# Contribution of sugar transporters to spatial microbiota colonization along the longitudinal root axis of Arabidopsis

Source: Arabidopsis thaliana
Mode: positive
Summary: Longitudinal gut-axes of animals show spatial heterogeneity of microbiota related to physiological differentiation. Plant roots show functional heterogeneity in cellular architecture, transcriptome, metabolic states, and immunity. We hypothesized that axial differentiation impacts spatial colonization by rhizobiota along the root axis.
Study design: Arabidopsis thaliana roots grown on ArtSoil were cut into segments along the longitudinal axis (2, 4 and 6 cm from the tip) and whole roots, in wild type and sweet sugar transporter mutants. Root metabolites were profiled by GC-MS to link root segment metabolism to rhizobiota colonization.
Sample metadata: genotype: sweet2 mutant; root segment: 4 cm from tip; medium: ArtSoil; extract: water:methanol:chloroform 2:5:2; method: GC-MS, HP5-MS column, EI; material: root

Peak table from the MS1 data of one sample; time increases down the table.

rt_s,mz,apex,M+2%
926,277.1,1.7e3,-
926,279.1,1.6e3,-
926,265.1,1.2e3,-
927,249.0,1.3e3,-
928,211.0,4.0e3,16
928,243.0,2.5e3,-
928,340.0,2.2e3,-
928,66.9,1.7e3,-
928,201.1,2.0e3,-
929,447.1,2.0e3,-
929,332.1,1.5e3,-
930,411.1,1.6e3,-
931,230.0,1.6e3,-
931,116.0,4.8e3,-
931,161.0,2.4e3,-
931,118.0,1.8e3,-
932,361.2,2.5e3,23
932,286.2,9.5e3,8
932,160.1,2.1e3,-
933,102.0,1.8e3,-
933,229.1,4.9e3,-
933,423.2,1.5e3,-
933,169.0,1.2e3,-
933,189.0,8.3e3,-
933,307.1,7.7e3,13
933,277.1,7.0e3,-
933,204.1,6.7e3,-
933,433.2,6.3e3,-
933,129.0,5.6e3,-
933,435.2,4.6e3,16
933,157.0,4.6e3,-
933,331.1,4.0e3,-
933,143.0,3.6e3,-
933,190.0,2.5e3,-
933,278.1,2.3e3,-
933,231.0,2.0e3,-
933,220.1,2.0e3,-
933,279.1,1.4e3,-
933,158.0,1.1e3,-
933,359.1,6.1e3,-
933,191.0,6.1e3,-
933,291.1,2.8e3,-
933,245.0,2.3e3,-
933,345.1,2.1e3,-
933,405.1,1.5e3,-
933,406.1,1.5e3,-
933,407.1,1.2e3,-
934,222.0,1.2e3,-
934,297.1,2.3e3,-
935,270.2,2.2e3,-
935,295.0,2.2e3,-
935,221.1,5.4e3,-
936,140.0,3.5e3,-
936,246.0,2.2e3,-
936,290.0,1.5e3,-
938,155.0,1.9e3,-
938,137.0,1.2e3,-
938,71.1,8.8e3,-
938,188.1,5.4e3,-
938,107.0,3.6e3,-
938,115.0,3.6e3,-
938,230.1,3.1e3,-
938,87.0,3.0e3,-
938,153.0,1.9e3,-
938,200.1,1.3e3,-
938,167.1,1.2e3,-
938,196.1,1.2e3,-
938,229.1,1.0e4,-
938,67.1,9.5e3,-
938,257.2,9.4e3,-
938,72.1,9.2e3,-
938,111.1,9.0e3,-
938,61.0,8.5e3,10
938,105.0,8.2e3,-
938,84.1,7.9e3,-
938,109.1,7.1e3,-
938,89.0,7.0e3,-
938,99.1,6.6e3,-
938,227.1,6.4e3,-
938,112.0,5.5e3,-
938,213.1,5.5e3,-
938,215.1,5.4e3,-
938,241.1,4.4e3,-
938,157.0,4.3e3,-
938,121.1,4.2e3,-
938,135.0,4.1e3,-
938,93.1,4.1e3,-
938,195.1,4.1e3,-
938,101.0,4.1e3,-
938,96.0,3.8e3,-
938,174.1,3.5e3,-
938,125.0,3.2e3,-
938,144.0,2.9e3,-
938,91.0,2.8e3,-
938,216.1,2.7e3,-
938,68.0,2.5e3,-
938,209.1,2.3e3,-
938,182.1,2.2e3,-
938,139.1,2.1e3,-
938,88.0,2.1e3,-
938,90.0,1.8e3,-
938,168.1,1.6e3,-
938,163.0,1.3e3,-
938,231.0,1.2e3,-
938,256.1,1.2e3,-
938,151.0,1.2e3,-
938,171.1,1.0e4,-
938,85.1,7.2e3,-
938,299.2,6.8e3,11
938,70.1,6.2e3,-
938,173.1,5.4e3,-
938,283.2,4.6e3,-
938,199.1,4.5e3,-
938,327.2,4.0e3,-
938,154.1,3.1e3,-
938,258.1,3.0e3,-
938,255.1,2.9e3,-
938,86.0,2.9e3,-
938,311.2,2.8e3,-
938,82.0,2.8e3,-
938,172.0,2.5e3,-
938,123.0,2.4e3,-
938,110.0,2.0e3,-
938,141.0,1.7e3,-
938,142.0,1.4e3,-
938,259.1,1.2e3,-
938,297.1,1.2e3,-
938,113.0,2.9e3,-
938,361.2,1.9e3,-
938,169.0,1.9e3,-
938,331.1,1.4e3,-
938,181.0,1.3e3,-
942,205.1,4.3e3,-
942,319.1,4.2e3,27
942,294.0,1.1e3,-
942,305.1,4.8e3,-
942,307.1,1.7e3,-
942,282.1,1.3e3,-
942,333.1,5.7e3,15
942,292.1,5.1e3,-
942,293.1,1.9e3,-
942,277.0,1.2e3,-
943,306.1,1.9e3,-
943,318.1,1.3e3,-
943,201.1,2.0e3,-
944,234.0,3.2e3,-
944,220.1,1.7e3,-
944,206.0,2.1e3,-
944,264.0,1.8e3,-
944,204.1,7.0e3,-
948,232.0,1.2e3,-
953,156.1,4.8e3,-
953,155.0,2.2e3,-
953,128.0,2.0e3,-
953,354.1,3.4e3,11
956,333.1,2.0e3,24
956,359.1,4.2e3,24
956,374.1,3.2e3,25
956,172.0,2.0e3,-
956,174.0,1.6e3,-
957,100.0,7.9e3,-
957,173.0,2.3e3,-
957,190.0,2.4e3,-
957,188.0,1.9e3,-
957,143.0,1.4e3,-
957,101.0,3.0e3,-
957,116.0,2.7e3,-
960,171.0,2.4e3,-
960,128.0,2.0e3,-
960,84.0,2.0e3,-
960,213.0,1.6e3,-
960,143.0,1.5e3,-
960,129.0,7.3e3,-
960,227.0,3.6e3,-
960,186.0,3.6e3,-
960,257.1,2.6e3,-
960,158.0,2.1e3,-
960,232.0,1.9e3,-
960,102.0,1.7e3,-
960,169.9,1.4e3,-
960,233.1,2.4e3,-
960,202.0,2.3e3,-
960,437.2,1.3e3,-
960,203.0,1.2e3,-
961,99.0,2.3e3,-
961,71.1,4.6e3,-
961,85.1,4.6e3,-
961,113.0,1.9e3,-
961,66.9,1.7e3,-
961,299.0,1.3e3,26
961,187.0,2.9e3,-
963,308.1,4.9e3,13
963,219.0,3.3e3,-
963,220.0,1.4e3,-
964,323.0,1.2e3,-
964,249.0,1.3e3,-
964,263.0,1.1e3,-
965,262.0,1.3e3,-
965,157.0,1.5e3,-
965,322.1,2.4e3,-
965,307.1,2.2e3,-
965,320.1,1.4e3,-
966,103.0,6.0e3,-
966,319.1,3.2e3,-
966,221.0,1.6e3,-
966,305.1,1.7e3,-
966,306.1,1.2e3,-
966,271.0,2.5e3,-
966,243.1,2.4e3,-
966,331.1,1.9e3,-
966,231.0,1.5e3,-
966,205.1,6.4e3,-
966,220.0,1.5e3,-
966,169.0,2.8e3,-
967,206.0,2.9e3,-
968,191.0,6.1e3,-
970,327.1,1.5e3,-
974,203.0,2.1e3,-
974,157.0,1.9e3,-
974,66.9,1.7e3,-
974,231.0,1.5e3,-
974,205.1,7.0e3,-
974,143.0,3.1e3,-
974,343.1,2.3e3,-
974,161.0,1.8e3,-
974,382.1,1.7e3,23
975,367.2,1.0e4,26
975,291.1,8.0e3,-
975,393.2,6.0e3,21
975,434.2,5.1e3,14
975,293.1,4.6e3,-
975,456.2,4.6e3,21
975,441.2,4.6e3,20
975,292.1,3.3e3,-
975,189.0,3.3e3,-
975,206.0,3.0e3,-
975,230.1,2.7e3,-
975,243.1,2.5e3,-
975,190.1,2.4e3,-
975,304.1,1.6e3,-
975,317.1,1.4e3,-
975,215.0,1.3e3,-
975,345.1,1.2e3,-
975,507.3,5.5e3,25
975,222.0,3.3e3,-
975,177.0,2.2e3,-
975,419.2,2.1e3,-
975,223.0,1.7e3,-
975,295.0,1.9e3,-
975,326.9,1.3e3,-
976,341.1,2.9e3,-
976,281.0,9.8e3,23
976,429.1,2.9e3,-
976,401.0,1.3e3,-
976,415.0,1.8e3,-
976,503.1,1.7e3,-
976,342.0,1.2e3,-
976,431.0,1.2e3,-
976,232.1,9.8e3,-
976,358.1,5.8e3,8
976,233.1,2.8e3,-
980,373.0,1.3e3,-
981,327.2,3.9e3,-
982,145.0,1.7e3,-
982,352.1,1.4e3,-
983,341.0,1.5e3,-
986,157.0,2.4e3,-
986,89.0,1.5e3,-
986,103.0,5.3e3,-
986,129.0,2.3e3,-
986,229.0,1.6e3,-
986,217.1,6.3e3,-
986,262.1,2.4e3,-
986,218.0,1.8e3,-
986,263.1,1.1e3,-
986,327.3,8.0e3,11
986,83.0,1.2e3,-
986,189.0,1.2e3,-
987,114.0,1.3e3,-
987,305.1,1.2e3,-
988,100.0,1.2e3,-
988,299.0,1.2e3,-
989,290.1,2.8e3,29
990,316.1,2.3e3,-
990,364.1,1.1e3,-
993,204.0,3.2e3,-
993,221.0,1.4e3,-
996,157.1,6.8e3,-
996,155.0,2.6e3,-
996,139.1,2.6e3,-
996,83.0,1.8e3,-
996,229.1,1.6e3,-
996,125.0,1.1e3,-
996,111.0,1.5e3,-
996,143.0,1.2e3,-
998,319.1,3.0e3,-
999,205.0,2.1e3,-
999,257.1,1.2e3,-
1001,295.0,1.6e3,-
1001,221.0,2.6e3,-
1001,201.0,1.3e3,-
1002,97.0,3.4e3,-
1002,111.0,3.0e3,-
1002,126.0,7.1e3,-
1002,139.1,3.8e3,-
1002,155.1,3.4e3,-
1002,229.1,2.8e3,-
1002,125.1,1.7e3,-
1002,231.1,1.6e3,-
1002,247.1,1.6e3,-
1002,108.0,1.4e3,-
1002,157.1,7.4e3,-
1002,83.0,2.7e3,-
1002,199.0,1.2e3,-
1002,143.0,1.6e3,-
1003,324.1,1.5e3,-
1003,156.0,1.2e3,-
1004,113.0,1.9e3,-
1004,85.1,3.4e3,-
1004,99.0,1.7e3,-
1004,141.0,1.3e3,-
1004,71.1,4.2e3,-
1005,218.0,2.1e3,-
1007,221.0,2.3e3,-
1011,157.1,6.4e3,20
1012,150.1,4.7e3,-
1012,135.1,3.4e3,-
1012,155.0,3.1e3,-
1012,110.0,2.9e3,-
1012,229.1,2.8e3,-
1012,136.0,2.8e3,-
1012,121.0,2.6e3,-
1012,139.1,2.3e3,-
1012,111.0,2.1e3,-
1012,122.1,1.9e3,-
1012,151.0,1.7e3,-
1012,173.0,1.6e3,-
1012,106.0,1.5e3,-
1012,124.1,1.5e3,-
1012,163.0,1.5e3,-
1012,118.0,1.4e3,-
1012,352.2,1.2e3,-
1012,337.2,9.7e3,-
1012,81.1,7.5e3,-
1012,67.0,7.5e3,-
1012,262.2,5.4e3,-
1012,96.0,5.1e3,-
1012,97.0,4.4e3,-
1012,82.0,4.1e3,-
1012,109.1,3.9e3,-
1012,83.1,3.9e3,-
1012,68.1,3.2e3,-
1012,178.1,3.0e3,-
1012,94.1,2.9e3,-
1012,123.0,2.5e3,-
1012,220.2,2.4e3,-
1012,201.1,1.7e3,-
1012,137.0,1.6e3,-
1012,138.0,1.5e3,-
1012,231.0,1.3e3,-
1012,143.0,1.3e3,-
1012,187.1,1.2e3,-
1012,164.1,2.0e3,-
1012,99.0,1.3e3,-
1012,156.0,1.3e3,-
1013,264.2,1.5e3,-
1013,117.0,1.0e4,-
1013,339.3,9.2e3,-
1013,98.0,2.8e3,-
1013,222.1,1.7e3,-
1013,180.1,1.5e3,-
1014,145.0,4.3e3,-
1014,185.0,2.0e3,-
1014,199.0,1.8e3,-
1014,257.0,1.6e3,-
1014,243.0,1.3e3,-
1014,160.0,2.6e3,-
1015,402.2,1.2e3,-
1015,91.1,3.7e3,-
1015,94.1,3.2e3,-
1015,122.0,2.3e3,-
1015,337.2,1.5e3,-
1015,95.0,7.1e3,-
1015,93.0,5.7e3,-
1015,108.0,5.5e3,-
1015,107.0,4.7e3,-
1015,80.0,4.5e3,-
1015,335.2,4.0e3,-
1015,121.1,3.6e3,-
1015,119.0,2.5e3,-
1015,136.1,2.1e3,-
1015,163.1,1.9e3,-
1015,173.0,1.8e3,-
1015,92.0,1.4e3,-
1015,161.0,1.3e3,-
1015,129.0,7.2e3,-
1015,171.0,1.5e3,-
1015,176.9,1.3e3,-
1015,350.2,1.2e3,-
1015,357.0,1.2e3,-
